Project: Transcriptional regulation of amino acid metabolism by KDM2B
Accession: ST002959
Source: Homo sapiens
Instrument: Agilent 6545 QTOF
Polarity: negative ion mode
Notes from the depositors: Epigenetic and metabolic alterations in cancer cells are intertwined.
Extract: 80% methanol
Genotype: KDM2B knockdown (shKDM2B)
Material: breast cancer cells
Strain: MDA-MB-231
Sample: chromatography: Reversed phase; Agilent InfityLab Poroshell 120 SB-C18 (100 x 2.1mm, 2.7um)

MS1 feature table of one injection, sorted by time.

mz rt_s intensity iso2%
173.027 1125 2.6e5 -
318.068 1125 2.0e5 -
201.022 1125 1.3e5 -
132.013 1125 9.7e4 -
172.829 1125 9.1e4 -
252.967 1125 6.7e4 -
160.027 1125 5.9e4 -
371.057 1125 4.1e4 -
135.008 1125 4.1e4 -
281.045 1126 1.9e5 -
170.832 1126 1.8e5 -
139.996 1126 1.6e5 -
129.020 1126 1.2e5 -
349.055 1126 1.1e5 -
348.059 1126 5.5e4 -
362.075 1126 4.0e4 -
400.052 1126 3.9e4 -
324.056 1126 3.8e4 -
237.038 1127 3.2e5 -
193.029 1127 1.9e5 -
103.023 1127 1.3e5 -
331.045 1127 1.1e5 -
296.617 1127 7.3e4 -
149.023 1127 2.5e5 -
302.050 1127 5.1e4 -
110.984 1127 4.8e4 -
208.045 1127 4.8e4 -
222.024 1128 8.6e4 -
251.969 1128 8.5e4 -
317.072 1128 5.4e4 -
194.030 1129 9.3e4 -
288.034 1129 8.2e4 -
401.049 1129 5.2e4 -
259.049 1130 1.6e5 -
279.053 1130 1.3e5 -
178.017 1131 2.9e5 -
231.931 1131 1.1e5 -
357.041 1131 5.4e4 -
138.984 1131 5.1e4 -
134.864 1131 4.2e4 -
415.065 1131 4.6e4 -
346.057 1132 1.0e5 -
238.037 1132 7.2e4 -
350.052 1133 1.3e5 -
332.042 1133 1.3e5 -
303.056 1133 1.0e5 -
402.044 1133 4.5e4 -
358.038 1133 4.5e4 -
238.996 1134 5.3e4 -
317.007 1134 3.9e4 -
196.985 1134 6.1e4 -
117.018 1135 2.0e5 -
195.026 1136 9.6e4 -
215.042 1137 6.9e4 -
287.039 1137 5.7e4 -
330.049 1139 6.1e4 -
163.038 1140 6.6e4 -
132.867 1140 5.7e4 -
524.929 1141 4.1e4 -
547.957 1142 4.3e4 -
170.990 1143 7.0e4 -
590.928 1143 4.7e4 -
164.926 1144 9.8e4 -
229.916 1144 3.5e4 -
222.984 1144 7.0e4 -
291.052 1145 7.1e4 -
293.045 1146 7.0e4 -
207.029 1146 6.6e4 -
292.049 1147 1.1e5 -
426.022 1154 1.3e5 -
403.555 1154 6.7e4 -
180.899 1157 5.6e4 -
202.037 1163 3.4e4 -
382.551 1166 8.3e4 -
189.018 1166 6.1e4 -
442.018 1167 5.9e4 -
234.026 1168 9.3e4 -
209.028 1168 4.9e4 -
402.995 1169 6.3e4 -
235.022 1170 7.7e4 -
581.931 1170 3.3e4 -
604.905 1171 3.7e4 -
278.033 1172 3.5e4 -
233.030 1177 4.2e4 -
188.022 1178 4.6e4 -
206.972 1181 3.7e4 -
190.018 1181 6.2e4 -
176.036 1182 9.1e4 -
163.041 1184 1.1e5 -
164.024 1186 3.5e4 -
165.020 1188 1.3e5 -
567.915 1191 1.3e5 -
521.984 1192 1.0e5 -
98.954 1192 1.3e5 -
188.981 1195 3.5e4 -
506.991 1201 5.3e4 -
289.058 1207 8.8e4 -
482.962 1207 4.1e4 -
146.937 1216 1.1e5 -
135.009 1219 4.0e4 -
178.023 1228 3.6e4 -
116.927 1236 8.6e4 -
188.907 1246 3.5e4 -
174.045 1264 6.4e4 -
173.025 1265 3.4e4 -
231.931 1268 3.8e4 -
174.045 1271 7.0e4 -
173.025 1277 3.7e4 -
174.045 1285 7.7e4 -
174.008 1291 6.6e4 -
173.045 1292 3.3e4 -
173.025 1299 3.6e4 -
173.025 1306 3.5e4 -
173.045 1308 3.3e4 -
174.045 1314 7.5e4 -
164.926 1315 6.6e4 -
164.926 1332 6.5e4 -
173.025 1335 3.6e4 -
165.020 1342 6.7e4 -
164.926 1344 6.7e4 -
174.008 1351 6.4e4 -
165.020 1351 6.4e4 -
207.931 1351 8.7e4 -
174.008 1369 6.2e4 -
174.045 1373 6.6e4 -
165.020 1387 6.1e4 -
190.928 1417 1.4e5 -
190.928 1435 1.3e5 -
174.045 1445 7.6e4 -
190.928 1447 1.3e5 -
190.997 1450 1.2e5 -
151.021 1463 3.5e4 -
190.928 1465 1.3e5 -
174.008 1466 6.3e4 -
190.997 1471 1.3e5 -
174.045 1472 6.7e4 -
190.928 1492 1.3e5 -
151.021 1493 3.5e4 -
190.997 1493 1.3e5 -
151.021 1501 3.5e4 -
190.928 1505 1.3e5 -
190.997 1507 1.2e5 -
190.928 1513 1.3e5 -
237.004 1517 3.6e4 -
190.928 1524 1.3e5 -
190.997 1531 1.3e5 -
190.997 1541 1.3e5 -
190.997 1551 1.2e5 -
190.928 1556 1.4e5 -
190.928 1564 1.3e5 -
174.045 1577 7.6e4 -
151.021 1581 3.9e4 -
190.928 1582 1.3e5 -
190.997 1587 1.2e5 -
190.997 1598 1.2e5 -
151.060 1602 3.5e4 -
190.997 1614 1.3e5 -
151.021 1617 3.5e4 -
190.928 1617 1.4e5 -
151.060 1648 3.3e4 -
151.021 1672 3.7e4 -
174.008 1694 6.3e4 -
190.928 1700 1.3e5 -
174.045 1700 6.9e4 -
151.021 1710 3.7e4 -
190.997 1712 1.2e5 -
207.931 1714 7.9e4 -
174.008 1716 5.8e4 -
207.931 1727 7.0e4 -
190.997 1728 1.3e5 -
174.008 1728 6.0e4 -
190.928 1731 1.3e5 -
207.931 1732 7.5e4 -
151.021 1732 3.4e4 -
174.045 1735 7.0e4 -
207.931 1750 7.5e4 -
174.008 1750 6.2e4 -
190.997 1752 1.2e5 -
174.045 1759 6.7e4 -
207.836 1763 7.1e4 -
151.021 1766 3.5e4 -
190.997 1772 1.2e5 -
190.928 1777 1.3e5 -
190.997 1778 1.2e5 -
207.836 1791 7.6e4 -
